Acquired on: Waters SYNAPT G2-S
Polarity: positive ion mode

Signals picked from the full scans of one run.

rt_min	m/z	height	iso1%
4.81	236.928	3.1e2	-
4.81	115.958	2.3e2	-
4.81	124.950	1.9e2	-
4.81	115.001	1.4e2	-
4.82	236.925	2.8e2	-
4.82	131.923	2.6e2	-
4.82	157.996	1.3e2	-
4.82	140.061	9.4e1	-
4.82	126.966	2.2e2	-
4.82	262.847	2.2e2	-
4.82	130.059	2.0e2	-
4.82	98.969	1.0e2	-
4.82	90.972	1.0e2	-
4.82	199.169	9.3e1	-
4.82	99.964	2.3e2	-
4.82	97.957	2.0e2	-
4.82	98.980	1.6e2	-
4.82	220.046	1.2e2	-
4.82	168.945	1.2e2	-
4.82	280.856	1.2e2	-
4.83	191.928	3.8e2	-
4.83	218.916	3.4e2	-
4.83	138.962	2.8e2	-
4.83	209.970	1.3e2	-
4.83	428.013	2.1e2	-
4.83	110.954	1.4e2	-
4.83	136.924	4.0e2	-
4.83	265.885	5.1e1	-
4.84	219.885	2.3e2	-
4.84	128.965	1.6e2	-
4.84	114.962	1.6e2	-
4.84	187.914	1.4e2	-
4.84	133.058	8.1e1	-
4.84	102.949	9.3e1	-
4.85	247.877	1.7e2	-
4.85	166.950	1.6e2	-
4.85	192.929	1.3e2	-
4.85	134.935	1.2e2	-
4.85	183.103	3.9e2	-
4.85	262.843	1.4e2	-
